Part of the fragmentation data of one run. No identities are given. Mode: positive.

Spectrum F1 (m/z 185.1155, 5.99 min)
> 136.985[999]
> 152.979[340]
> 122.970[236]
> 121.003[227]
> 140.970[215]
> 120.956[170]
> 166.955[162]
> 185.114[134]
> 64.974[124]
> 74.931[114]
> 56.962[102]
> 170.914[95]
> 137.036[81]
> 166.995[81]
> 60.984[76]
> 154.948[59]
> 154.922[58]
> 123.021[57]
> 58.062[52]
> 106.976[47]
> 174.879[41]
> 81.964[41]
> 168.996[26]
> 167.873[24]

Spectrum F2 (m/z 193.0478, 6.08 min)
> 84.960[999]
> 161.021[434]
> 100.994[328]
> 116.933[266]
> 128.962[210]
> 125.903[184]
> 128.985[179]
> 174.968[177]
> 160.971[154]
> 116.965[149]
> 131.007[142]
> 155.004[101]
> 142.942[97]
> 122.909[97]
> 131.032[63]
> 85.962[60]
> 96.940[32]
> 84.994[28]
> 101.031[23]

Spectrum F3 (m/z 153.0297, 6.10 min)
> 153.031[999]
> 135.023[317]
> 88.955[164]
> 134.963[152]
> 120.979[141]
> 124.964[121]
> 108.954[114]
> 136.937[106]
> 120.938[101]
> 116.985[95]
> 93.069[89]
> 124.926[81]
> 92.948[64]
> 109.031[61]
> 134.984[60]
> 107.081[20]
> 93.089[11]
> 88.990[9]
> 109.100[8]
> 135.083[8]

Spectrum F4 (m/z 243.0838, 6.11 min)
> 243.083[999]
> 196.916[300]
> 137.061[292]
> 210.906[264]
> 84.957[241]
> 180.904[230]
> 206.924[228]
> 153.892[215]
> 210.949[201]
> 134.944[181]
> 127.007[167]
> 206.900[163]
> 128.106[146]
> 197.051[140]
> 182.971[133]
> 224.990[129]
> 154.947[126]
> 183.023[126]
> 178.930[123]
> 198.152[103]
> 204.903[92]
> 162.912[89]
> 142.899[76]
> 211.096[70]
> 192.903[57]
> 207.779[50]
> 206.954[26]
> 127.032[23]

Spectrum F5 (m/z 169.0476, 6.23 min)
> 136.932[999]
> 118.921[480]
> 133.024[148]
> 119.009[137]
> 120.983[107]
> 76.997[71]
> 101.006[70]
> 56.965[64]
> 90.948[62]
> 150.990[62]
> 90.903[47]
> 109.064[47]
> 65.039[37]
> 86.957[33]
> 122.950[33]
> 84.956[32]
> 100.938[32]
> 150.956[29]
> 88.932[28]

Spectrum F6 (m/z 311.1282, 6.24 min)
> 198.045[999]
> 171.009[171]
> 158.897[165]
> 174.912[163]
> 197.077[158]
> 234.949[152]
> 193.981[104]
> 223.095[98]
> 121.955[96]
> 260.916[93]
> 292.137[93]
> 85.029[93]
> 196.895[82]
> 80.946[82]
> 188.919[79]
> 210.852[76]
> 207.875[71]
> 265.116[63]
> 253.064[62]
> 215.826[60]
> 251.089[60]
> 242.936[56]
> 164.972[55]
> 84.959[49]
> 198.131[44]
> 195.099[39]
> 256.905[38]
> 192.922[38]

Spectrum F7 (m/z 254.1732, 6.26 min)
> 136.073[999]
> 141.090[910]
> 84.960[244]
> 65.965[184]
> 203.982[158]
> 190.910[137]
> 190.857[125]
> 96.080[117]
> 192.909[106]
> 222.918[100]
> 164.038[88]
> 235.905[88]
> 207.970[85]
> 236.997[75]
> 189.912[64]
> 185.912[60]
> 208.906[56]
> 152.858[49]
> 170.935[42]
> 211.134[35]
> 141.132[35]
> 204.885[28]
> 244.106[25]
> 221.939[24]

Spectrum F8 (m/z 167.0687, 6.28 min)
> 167.068[999]
> 134.959[526]
> 156.958[74]
> 134.889[71]
> 116.983[67]
> 148.959[66]
> 84.961[63]
> 136.931[57]
> 128.988[52]
> 139.965[49]
> 74.929[39]
> 135.027[38]
> 148.990[38]
> 149.009[37]
> 120.976[33]
> 93.012[32]
> 90.968[26]
> 149.026[25]
> 139.005[21]
> 136.983[17]
> 137.137[15]
> 135.005[11]

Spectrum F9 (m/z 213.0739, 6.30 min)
> 84.960[999]
> 194.904[529]
> 150.966[515]
> 172.873[366]
> 153.929[326]
> 166.903[273]
> 174.889[268]
> 55.933[258]
> 164.981[254]
> 148.991[237]
> 177.032[234]
> 134.943[221]
> 145.004[204]
> 182.939[182]
> 88.978[180]
> 194.884[171]
> 202.909[163]
> 107.085[158]
> 213.073[155]
> 162.914[151]
> 163.014[144]
> 182.988[131]
> 162.941[103]
> 95.975[35]
> 201.166[34]
> 194.950[31]
> 139.985[27]
> 153.993[23]

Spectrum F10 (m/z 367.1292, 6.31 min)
> 321.123[999]
> 277.097[183]
> 233.070[157]
> 189.044[66]
> 259.085[43]
> 145.016[21]

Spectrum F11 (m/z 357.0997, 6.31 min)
> 321.123[999]
> 277.098[232]
> 233.071[101]
> 189.044[64]
> 215.060[28]

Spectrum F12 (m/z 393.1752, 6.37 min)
> 393.174[999]
> 331.154[402]
> 375.159[333]
> 347.120[95]
> 349.162[88]
> 72.080[64]
> 313.352[64]
> 316.891[62]
> 310.913[55]
> 205.833[51]
> 342.891[47]
> 329.032[46]
> 296.897[46]
> 337.134[45]
> 292.795[38]
> 246.889[34]
> 329.195[33]
> 317.089[31]
> 231.051[30]
> 361.011[30]
> 315.076[27]
> 358.042[25]
> 283.072[21]
> 328.840[17]
> 56.005[16]
> 342.987[16]
> 288.030[15]
> 328.809[14]

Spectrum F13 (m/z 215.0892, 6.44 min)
> 136.931[999]
> 84.959[504]
> 215.089[356]
> 140.919[186]
> 191.898[150]
> 182.973[129]
> 170.927[124]
> 118.919[121]
> 168.910[103]
> 164.957[91]
> 152.923[85]
> 203.013[45]
> 186.917[42]
> 86.954[40]
> 178.985[39]
> 136.908[38]
> 55.935[38]
> 108.959[36]
> 91.051[28]
> 112.971[28]
> 127.031[28]
> 182.878[26]
> 138.922[25]
> 166.961[24]

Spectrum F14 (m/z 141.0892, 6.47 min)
> 109.025[999]
> 79.014[869]
> 76.926[814]
> 95.085[216]
> 58.954[123]
> 53.000[43]

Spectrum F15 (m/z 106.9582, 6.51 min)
> 74.930[999]
> 75.002[756]
> 59.007[397]
> 89.019[145]
> 79.055[95]
> 61.927[89]
> 78.982[76]
> 88.958[67]
> 77.019[63]
> 70.981[59]
> 62.980[31]
> 91.956[26]

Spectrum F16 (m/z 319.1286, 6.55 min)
> 287.110[999]
> 233.069[308]
> 268.919[139]
> 100.990[120]
> 189.043[108]
> 255.910[73]
> 157.020[66]
> 255.084[64]
> 157.087[63]
> 97.100[62]
> 268.941[58]
> 285.846[57]
> 273.119[54]
> 272.822[53]
> 145.016[53]
> 164.928[51]
> 286.988[43]
> 301.120[42]
> 250.906[39]
> 200.944[29]
> 152.978[25]
> 240.907[22]

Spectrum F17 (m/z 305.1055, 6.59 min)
> 287.108[999]
> 226.906[550]
> 189.044[395]
> 224.980[323]
> 273.136[281]
> 165.074[278]
> 160.061[260]
> 190.970[235]
> 259.052[203]
> 213.065[193]
> 127.078[190]
> 254.909[188]
> 145.019[185]
> 214.901[168]
> 217.105[165]
> 84.962[156]
> 183.058[152]
> 230.916[150]
> 273.088[150]
> 240.881[144]
> 121.067[135]
> 234.872[126]
> 156.985[119]
> 254.933[116]
> 233.068[115]
> 232.917[113]
> 273.961[96]
> 202.920[93]

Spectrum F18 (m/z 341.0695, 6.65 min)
> 277.097[999]
> 279.129[169]
> 304.875[142]
> 259.866[137]
> 322.971[122]
> 249.847[120]
> 178.078[111]
> 272.854[106]
> 261.802[86]
> 295.193[85]
> 320.715[80]
> 74.058[71]
> 278.098[69]
> 270.835[68]
> 290.919[63]
> 270.973[61]
> 270.892[50]
> 294.979[50]
> 247.014[48]
> 290.897[41]
> 276.968[41]
> 225.050[33]
> 271.825[31]
> 277.274[31]
> 284.875[30]
> 176.814[27]
> 253.020[26]
> 254.825[26]

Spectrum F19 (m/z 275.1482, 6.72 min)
> 275.146[999]
> 204.907[176]
> 224.914[173]
> 168.920[153]
> 158.078[130]
> 220.879[120]
> 85.044[108]
> 82.980[83]
> 61.037[78]
> 201.052[74]
> 214.913[71]
> 185.071[59]
> 84.958[56]
> 212.922[52]
> 215.953[45]
> 211.000[42]
> 243.086[42]
> 238.928[41]
> 133.103[40]
> 186.924[36]
> 174.876[34]
> 244.132[31]
> 210.836[31]
> 203.916[29]
> 257.958[29]
> 243.244[27]
> 238.970[26]
> 195.007[22]

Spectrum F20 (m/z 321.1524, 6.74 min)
> 215.089[999]
> 111.042[980]
> 156.073[616]
> 127.038[530]
> 199.098[428]
> 321.149[425]
> 302.889[348]
> 67.017[328]
> 186.083[308]
> 112.049[293]
> 142.057[280]
> 95.044[270]
> 98.038[267]
> 243.913[258]
> 125.057[223]
> 243.077[223]
> 270.931[212]
> 220.880[205]
> 170.087[160]
> 191.054[151]
> 83.010[143]
> 302.857[142]
> 291.143[140]
> 149.007[140]
> 284.902[140]
> 184.833[139]
> 139.025[139]
> 268.856[134]

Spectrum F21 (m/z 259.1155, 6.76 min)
> 259.115[999]
> 194.908[323]
> 186.995[287]
> 150.990[240]
> 208.906[238]
> 130.065[189]
> 101.007[162]
> 200.164[161]
> 194.859[153]
> 185.026[151]
> 144.965[147]
> 196.901[140]
> 194.968[132]
> 223.038[130]
> 206.877[127]
> 212.922[108]
> 147.040[96]
> 140.957[95]
> 150.871[86]
> 227.090[84]
> 187.038[84]
> 199.097[82]
> 84.956[81]
> 141.088[76]
> 241.132[70]
> 155.000[67]
> 241.113[66]
> 241.842[65]

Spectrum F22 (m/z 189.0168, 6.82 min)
> 101.018[999]
> 152.977[802]
> 85.012[550]
> 145.008[539]
> 85.027[492]
> 171.068[485]
> 120.955[477]
> 129.014[469]
> 144.928[463]
> 56.961[459]
> 118.965[422]
> 135.019[403]
> 138.933[343]
> 138.958[250]
> 112.974[145]
> 134.936[127]
> 189.018[102]
> 155.144[73]
> 153.000[36]
> 101.054[32]
> 127.003[28]

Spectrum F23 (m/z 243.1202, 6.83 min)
> 243.122[999]
> 84.960[167]
> 125.049[111]
> 206.925[98]
> 154.923[97]
> 167.001[94]
> 207.922[84]
> 188.932[78]
> 225.963[74]
> 186.917[72]
> 172.937[66]
> 224.912[61]
> 162.905[59]
> 125.024[57]
> 166.946[50]
> 212.979[43]
> 149.019[38]
> 160.937[36]
> 178.883[34]
> 138.973[32]
> 204.900[31]
> 224.932[29]
> 56.965[28]
> 194.959[26]
> 211.049[21]
> 191.948[20]
> 224.982[17]
> 174.952[16]

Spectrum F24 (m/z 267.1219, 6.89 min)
> 267.121[999]
> 234.948[193]
> 234.900[114]
> 202.877[88]
> 234.981[80]
> 248.963[73]
> 257.928[47]
> 235.062[45]
> 216.923[42]
> 258.009[41]
> 248.920[39]
> 231.062[20]
> 212.918[11]
> 234.830[10]
> 207.108[9]
> 193.159[8]

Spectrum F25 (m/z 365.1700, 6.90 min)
> 333.152[999]
> 347.166[523]
> 301.127[488]
> 317.122[283]
> 83.009[181]
> 171.063[177]
> 126.030[156]
> 140.043[133]
> 337.800[130]
> 142.061[108]
> 310.897[101]
> 217.098[87]
> 155.069[75]
> 272.926[68]
> 278.858[60]
> 199.055[56]
> 202.941[52]
> 287.110[51]
> 285.893[51]
> 198.929[43]
> 307.248[42]
> 300.885[37]
> 200.100[36]
> 204.889[33]
> 141.051[31]
> 334.709[31]
> 97.023[25]
> 303.137[25]

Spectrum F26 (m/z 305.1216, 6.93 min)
> 183.062[999]
> 126.027[764]
> 305.123[688]
> 273.135[478]
> 199.059[465]
> 287.108[365]
> 84.960[281]
> 241.101[269]
> 170.055[253]
> 111.041[245]
> 243.853[236]
> 140.045[217]
> 223.845[207]
> 126.065[176]
> 67.020[151]
> 226.935[148]
> 110.974[132]
> 227.089[132]
> 204.904[114]
> 256.915[111]
> 125.057[106]
> 250.900[105]
> 240.877[104]
> 240.925[101]
> 259.045[99]
> 96.020[99]
> 205.906[96]
> 141.052[93]

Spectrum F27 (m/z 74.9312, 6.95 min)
> 74.931[999]
> 56.964[49]

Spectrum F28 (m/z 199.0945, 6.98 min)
> 199.094[999]
> 166.959[899]
> 120.953[563]
> 84.959[549]
> 150.962[457]
> 138.964[344]
> 124.941[263]
> 144.921[259]
> 134.938[229]
> 148.995[226]
> 55.054[212]
> 162.933[151]
> 122.967[151]
> 84.083[124]
> 150.944[95]
> 121.059[90]
> 80.945[83]
> 120.922[72]
> 111.080[70]
> 102.939[64]
> 180.903[57]
> 133.078[42]
> 164.907[40]
> 163.006[38]
> 154.053[37]
> 55.069[33]
> 167.023[22]
> 120.990[18]

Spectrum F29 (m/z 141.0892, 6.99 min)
> 76.928[999]
> 79.014[487]
> 109.024[396]
> 81.069[266]
> 134.938[173]
> 76.999[126]
> 108.952[115]
> 64.938[115]
> 59.006[96]
> 108.973[93]
> 122.913[84]
> 135.943[82]
> 120.952[82]
> 80.946[81]
> 107.008[71]
> 95.037[58]
> 108.926[49]
> 79.036[22]

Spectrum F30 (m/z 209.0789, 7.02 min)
> 209.080[999]
> 176.963[504]
> 190.958[387]
> 84.960[360]
> 191.072[350]
> 124.904[345]
> 190.855[331]
> 146.937[316]
> 164.972[310]
> 190.935[287]
> 191.027[286]
> 88.977[274]
> 149.922[256]
> 172.849[255]
> 172.963[218]
> 88.951[215]
> 130.962[204]
> 160.966[194]
> 170.935[172]
> 113.074[165]
> 165.144[131]
> 132.966[128]
> 145.032[98]
> 136.101[75]
> 176.989[61]
> 145.834[54]
> 161.036[51]
> 145.096[48]

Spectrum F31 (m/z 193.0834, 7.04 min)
> 84.961[999]
> 131.012[266]
> 161.018[258]
> 127.006[197]
> 100.997[161]
> 144.010[157]
> 110.955[150]
> 58.065[141]
> 156.957[125]
> 160.955[80]
> 56.963[75]
> 136.930[62]
> 128.985[31]
> 154.965[28]
> 170.869[26]
> 127.028[20]

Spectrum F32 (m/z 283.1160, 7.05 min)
> 283.115[999]
> 159.020[680]
> 195.100[495]
> 209.079[423]
> 193.942[371]
> 264.866[315]
> 222.902[296]
> 232.950[261]
> 214.883[249]
> 236.954[233]
> 188.911[206]
> 233.908[185]
> 193.869[157]
> 251.133[133]
> 213.946[123]
> 168.883[122]
> 265.072[120]
> 217.063[115]
> 264.895[113]
> 160.988[76]
> 247.093[67]
> 185.026[67]
> 218.925[55]
> 139.073[47]
> 200.796[33]
> 222.960[32]
> 136.983[23]
> 159.069[18]

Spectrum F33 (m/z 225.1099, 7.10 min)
> 160.939[999]
> 84.959[957]
> 131.030[828]
> 225.111[793]
> 204.909[733]
> 188.933[617]
> 174.993[512]
> 148.952[506]
> 165.022[421]
> 178.948[400]
> 174.959[359]
> 111.007[341]
> 70.979[339]
> 207.097[322]
> 175.037[243]
> 188.910[233]
> 135.028[222]
> 167.064[166]
> 58.960[165]
> 206.984[146]
> 192.946[107]
> 182.904[98]
> 148.930[94]
> 172.932[62]
> 131.073[62]
> 193.907[60]
> 170.222[54]
> 89.023[46]

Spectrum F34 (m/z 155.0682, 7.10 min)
> 95.008[999]
> 123.004[335]
> 136.931[327]
> 90.903[319]
> 124.964[312]
> 118.923[163]
> 88.999[153]
> 90.980[151]
> 106.954[148]
> 83.034[141]
> 109.065[137]
> 76.998[127]
> 107.000[123]
> 84.959[122]
> 79.013[103]
> 92.993[99]
> 94.943[75]
> 75.005[74]
> 122.932[67]
> 68.981[61]
> 140.963[50]
> 80.952[39]
> 81.034[31]
> 90.998[24]
> 113.059[23]
> 95.044[22]
> 122.874[22]

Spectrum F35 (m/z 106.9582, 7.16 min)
> 74.931[999]
> 75.004[764]
> 59.007[699]
> 88.952[212]
> 77.017[115]
> 89.018[103]
> 78.986[71]
> 79.054[66]
> 58.967[59]
> 50.001[56]
> 79.017[49]
> 78.993[35]

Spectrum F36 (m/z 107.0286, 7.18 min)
> 107.028[999]
> 74.931[282]
> 88.953[56]
> 76.926[46]
> 77.016[31]
> 101.961[14]
> 71.098[9]

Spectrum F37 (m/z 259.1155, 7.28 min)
> 259.116[999]
> 127.005[161]
> 151.005[124]
> 208.964[95]
> 180.931[93]
> 176.940[91]
> 179.919[78]
> 101.009[68]
> 96.083[66]
> 93.000[65]
> 232.854[64]
> 212.924[59]
> 174.920[58]
> 208.939[57]
> 194.854[56]
> 181.017[54]
> 120.886[53]
> 189.897[50]
> 226.932[43]
> 198.946[40]
> 222.892[39]
> 84.957[39]
> 240.995[38]
> 211.884[38]
> 196.862[31]
> 194.925[24]
> 240.880[22]
> 169.050[22]

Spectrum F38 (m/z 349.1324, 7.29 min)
> 303.141[999]
> 317.156[401]
> 331.135[264]
> 233.066[141]
> 331.048[141]
> 145.019[139]
> 277.101[135]
> 216.122[123]
> 123.119[118]
> 271.859[104]
> 105.072[99]
> 84.016[98]
> 321.119[81]
> 305.114[78]
> 285.847[73]
> 196.949[73]
> 229.072[68]
> 138.054[55]
> 142.065[52]
> 251.135[51]
> 189.041[37]
> 249.127[32]
> 188.913[27]
> 196.861[24]

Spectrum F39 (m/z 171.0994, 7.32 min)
> 121.005[999]
> 122.965[844]
> 62.935[783]
> 74.930[476]
> 138.964[461]
> 171.095[452]
> 135.022[446]
> 93.069[319]
> 121.957[272]
> 92.901[259]
> 124.925[235]
> 120.952[199]
> 95.047[141]
> 62.951[106]
> 74.949[76]
> 74.970[40]
> 139.020[34]
> 62.970[22]
> 121.059[22]

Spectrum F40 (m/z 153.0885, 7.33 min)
> 121.006[999]
> 120.954[411]
> 122.967[407]
> 81.970[404]
> 105.008[389]
> 90.994[322]
> 88.951[296]
> 136.929[285]
> 92.973[197]
> 102.944[179]
> 93.009[172]
> 92.991[156]
> 93.030[149]
> 135.019[138]
> 148.957[113]
> 84.956[108]
> 92.904[92]
> 59.930[76]
> 121.068[61]
> 121.955[61]
> 120.978[59]
> 88.909[51]
> 76.928[43]
> 82.979[32]
> 114.104[30]

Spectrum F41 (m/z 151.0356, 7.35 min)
> 103.015[999]
> 86.958[367]
> 133.025[364]
> 84.959[270]
> 88.996[251]
> 92.998[157]
> 60.986[130]
> 100.952[116]
> 83.007[113]
> 119.012[102]
> 82.962[87]
> 56.943[78]
> 73.004[63]
> 90.955[63]
> 90.979[62]
> 88.912[61]
> 69.065[58]
> 90.995[53]
> 124.990[49]
> 102.969[48]
> 73.103[37]
> 135.942[35]
> 75.001[30]
> 108.075[28]
> 101.941[26]
> 122.948[24]
> 68.978[23]

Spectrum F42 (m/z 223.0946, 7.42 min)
> 84.959[999]
> 205.117[472]
> 58.963[393]
> 223.094[385]
> 172.939[368]
> 92.948[340]
> 205.084[308]
> 125.906[300]
> 149.021[277]
> 130.892[229]
> 190.947[223]
> 132.903[171]
> 168.914[138]
> 160.974[97]
> 161.038[89]
> 191.025[80]
> 107.047[80]
> 173.095[79]
> 160.988[65]
> 164.945[65]
> 141.142[61]
> 178.989[58]
> 172.998[50]
> 176.999[47]
> 125.026[42]
> 204.964[27]

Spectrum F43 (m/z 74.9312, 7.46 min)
> 74.932[999]
> 60.965[105]
> 65.975[14]
> 61.008[6]

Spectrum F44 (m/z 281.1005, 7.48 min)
> 281.100[999]
> 262.987[102]
> 248.971[96]
> 248.921[90]
> 263.085[61]
> 248.881[40]
> 260.236[37]
> 231.945[33]
> 244.971[30]
> 216.935[30]
> 249.028[21]
> 263.108[15]
> 242.951[14]
> 244.921[14]
> 234.978[13]
> 263.046[11]
> 263.982[10]
> 249.919[6]
> 252.087[6]

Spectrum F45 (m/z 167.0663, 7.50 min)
> 134.958[999]
> 167.066[998]
> 130.967[164]
> 148.969[159]
> 135.031[147]
> 120.081[106]
> 97.102[94]
> 120.954[82]
> 107.007[70]
> 134.917[68]
> 138.988[64]
> 120.978[50]
> 84.957[48]
> 165.026[46]
> 149.028[45]
> 100.990[31]
> 88.952[30]
> 119.102[20]

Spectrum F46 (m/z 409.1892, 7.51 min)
> 409.192[999]
> 377.178[338]
> 345.150[189]
> 233.070[145]
> 277.095[108]
> 156.074[80]
> 361.151[77]
> 391.196[76]
> 321.125[65]
> 111.041[63]
> 289.129[62]
> 199.094[57]
> 245.104[52]
> 139.037[51]
> 98.034[49]
> 170.093[44]
> 125.058[38]
> 259.082[37]
> 95.046[28]
> 215.062[27]
> 215.089[26]
> 126.066[25]
> 201.068[24]
> 189.047[20]
> 351.197[17]
> 247.114[17]
> 232.251[17]
> 358.870[16]

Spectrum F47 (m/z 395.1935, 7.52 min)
> 377.180[999]
> 395.188[121]
> 326.894[34]
> 142.061[25]
> 331.172[24]
> 171.064[24]
> 257.139[23]
> 199.085[21]

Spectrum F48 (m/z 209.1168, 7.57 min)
> 209.118[999]
> 84.961[944]
> 190.968[900]
> 88.951[865]
> 191.103[688]
> 176.962[647]
> 164.943[639]
> 161.040[565]
> 122.029[417]
> 84.081[413]
> 170.936[358]
> 116.930[343]
> 158.992[307]
> 172.953[284]
> 160.913[253]
> 77.039[166]
> 167.898[122]
> 180.094[64]
> 85.010[37]
> 89.000[29]

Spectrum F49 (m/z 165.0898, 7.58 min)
> 88.969[999]
> 103.015[418]
> 117.029[394]
> 100.933[372]
> 56.943[243]
> 132.903[230]
> 86.953[205]
> 85.962[158]
> 121.942[145]
> 146.958[145]
> 110.993[138]
> 165.088[137]
> 146.934[108]
> 62.980[93]
> 104.994[93]
> 70.981[92]
> 68.981[92]
> 102.968[88]
> 106.966[88]
> 55.935[87]
> 101.008[75]
> 102.946[67]
> 135.029[66]
> 145.030[57]
> 87.016[55]
> 88.912[52]
> 147.854[50]
> 84.959[48]

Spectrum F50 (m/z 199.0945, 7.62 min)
> 120.951[999]
> 84.961[977]
> 166.958[484]
> 199.092[477]
> 150.962[457]
> 150.999[189]
> 120.921[187]
> 148.947[169]
> 139.964[148]
> 168.986[125]
> 114.985[98]
> 102.943[92]
> 135.061[87]
> 113.096[86]
> 141.837[82]
> 100.957[82]
> 138.964[79]
> 134.884[59]
> 84.998[40]
> 149.030[34]

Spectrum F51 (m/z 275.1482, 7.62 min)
> 275.147[999]
> 243.121[435]
> 214.916[197]
> 129.005[137]
> 225.902[134]
> 217.104[124]
> 224.984[111]
> 242.923[109]
> 158.896[102]
> 101.058[101]
> 208.873[70]
> 89.073[62]
> 84.960[53]
> 224.905[50]
> 238.875[49]
> 144.979[42]
> 242.946[40]
> 183.027[40]
> 256.932[31]
> 243.238[29]
> 186.132[28]
> 206.924[23]
> 104.131[21]
> 225.985[17]
> 182.891[16]

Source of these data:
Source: Mus musculus
Instrument: 6545 Q-TOF LC/MS
Material: bronchoalveolar lavage fluid
Latitude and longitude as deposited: 40.00 N, 83.02 W
Treatment: LPS ARDS plus IL4 engineered EVs
Health: ARDS model
Extract: chloroform-methanol-water (1:3:1)
Title: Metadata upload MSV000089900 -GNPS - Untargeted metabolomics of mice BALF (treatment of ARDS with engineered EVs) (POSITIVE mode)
